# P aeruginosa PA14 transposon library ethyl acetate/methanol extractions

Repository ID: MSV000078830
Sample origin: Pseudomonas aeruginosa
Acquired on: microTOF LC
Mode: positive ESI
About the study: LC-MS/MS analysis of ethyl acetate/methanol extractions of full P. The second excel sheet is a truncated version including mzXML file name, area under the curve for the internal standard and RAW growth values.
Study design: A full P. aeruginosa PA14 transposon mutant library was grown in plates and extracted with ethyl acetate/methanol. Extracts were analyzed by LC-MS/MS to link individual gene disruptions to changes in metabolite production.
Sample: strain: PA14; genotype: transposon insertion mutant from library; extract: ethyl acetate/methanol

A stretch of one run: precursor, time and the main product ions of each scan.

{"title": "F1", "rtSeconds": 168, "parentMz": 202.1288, "peaks": [[159.0687, 100], [160.0727, 17], [96.1155, 10], [93.0535, 8], [121.0465, 7], [172.0634, 6], [157.0791, 6], [163.8856, 6], [179.0644, 5], [158.0625, 5], [146.0557, 4], [130.0799, 4], [132.0794, 4], [184.0715, 4]]}

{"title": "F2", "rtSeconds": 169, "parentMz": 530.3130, "peaks": [[229.1571, 100], [155.0829, 32], [127.0877, 24], [230.1584, 17], [217.1333, 7], [120.0819, 7], [284.1415, 5], [302.1522, 5], [183.1500, 5], [70.0671, 4], [245.1278, 4]]}

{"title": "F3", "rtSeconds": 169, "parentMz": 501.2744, "peaks": [[230.1145, 100], [183.1497, 61], [136.0788, 42], [213.0886, 40], [337.2286, 40], [155.0841, 35], [233.1296, 34], [261.1288, 26], [245.1292, 19], [133.0588, 18], [231.1228, 18], [217.1346, 17], [252.1346, 16], [240.1645, 15], [70.0669, 14], [269.1615, 13], [338.2268, 13], [365.2219, 13], [408.1906, 13], [399.2050, 13], [329.1819, 12], [302.1608, 11]]}

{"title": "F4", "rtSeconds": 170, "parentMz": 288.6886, "peaks": [[110.0731, 100], [178.1339, 36], [223.1586, 25], [116.0704, 13], [70.0666, 10], [206.1234, 9], [83.0635, 9], [179.1360, 7], [224.1523, 7], [234.1219, 7], [93.0475, 7], [111.0786, 7], [149.1067, 7], [252.1501, 6], [193.1311, 5], [251.1433, 5], [286.1805, 5], [117.0774, 4], [142.0550, 4], [183.1451, 4], [247.1427, 4], [279.1399, 4]]}

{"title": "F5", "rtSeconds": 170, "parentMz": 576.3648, "peaks": [[223.1568, 100], [211.1464, 82], [110.0729, 56], [251.1507, 54], [183.1505, 48], [229.1603, 37], [326.2122, 31], [178.1356, 20], [394.1833, 13], [167.0754, 11], [224.1576, 11], [327.2142, 10], [462.2842, 10], [347.2872, 9], [410.9488, 9], [469.7421, 9], [181.1004, 9], [524.6538, 9], [574.2550, 9], [576.3575, 9], [252.1579, 8], [322.1835, 8]]}

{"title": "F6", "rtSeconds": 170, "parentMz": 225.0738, "peaks": [[179.0627, 100], [207.0570, 53], [152.0476, 18], [180.0648, 15], [197.0717, 12], [170.0559, 10], [208.0483, 5], [171.0876, 4], [181.0864, 4], [157.0793, 3], [210.9202, 3]]}

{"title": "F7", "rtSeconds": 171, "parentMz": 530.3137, "peaks": [[229.1569, 100], [155.0828, 22], [127.0886, 20], [230.1596, 9], [302.1501, 5], [284.1408, 4], [217.1334, 4], [120.0835, 3]]}

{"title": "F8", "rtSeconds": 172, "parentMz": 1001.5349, "peaks": [[594.3350, 100], [337.2236, 82], [230.1163, 48], [365.2198, 44], [252.1385, 41], [233.1277, 39], [1001.5202, 35], [595.3245, 32], [155.0878, 28], [366.2205, 21], [261.1256, 19], [183.1548, 17], [741.3981, 16], [211.1422, 15], [773.4127, 14], [245.1284, 14], [561.5163, 14], [820.6709, 14], [303.1490, 13], [505.2488, 13], [340.0201, 13], [742.4332, 13]]}

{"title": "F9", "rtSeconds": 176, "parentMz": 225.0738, "peaks": [[179.0612, 100], [207.0566, 34], [180.0648, 24], [153.0482, 16], [181.0735, 14], [152.0491, 13], [197.0715, 12], [208.0568, 11], [130.0433, 7], [178.0250, 5], [198.0869, 4], [196.0825, 4], [154.0499, 3]]}

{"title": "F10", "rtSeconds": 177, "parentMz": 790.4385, "peaks": [[383.2290, 100], [229.1527, 43], [286.1819, 32], [384.2325, 30], [530.3078, 24], [408.1872, 23], [233.1153, 18], [261.1250, 14], [562.2633, 14], [155.0852, 11], [230.1547, 9], [262.1225, 9], [217.1246, 9], [245.1339, 9], [137.0724, 8], [616.2246, 8], [211.0768, 8], [393.2208, 8], [781.2739, 7], [390.1805, 7], [394.2073, 7], [665.2974, 7]]}

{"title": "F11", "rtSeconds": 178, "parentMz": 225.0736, "peaks": [[179.0602, 100], [207.0554, 37], [180.0633, 18], [170.0621, 15], [197.0702, 11], [152.0517, 7], [181.0787, 5], [102.0272, 3], [182.0828, 3], [98.1315, 3], [172.0629, 3]]}

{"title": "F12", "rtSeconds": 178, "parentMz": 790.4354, "peaks": [[383.2269, 100], [229.1548, 65], [286.1753, 29], [261.1209, 28], [233.1258, 24], [562.2558, 19], [155.0842, 17], [120.0829, 16], [384.2299, 14], [246.1307, 12], [408.1845, 12], [530.3003, 12], [230.1599, 12], [217.1338, 10], [234.1274, 8], [627.3564, 8], [252.1342, 8], [385.2281, 5], [531.2946, 5], [505.2584, 5], [287.1742, 5], [136.0720, 5]]}
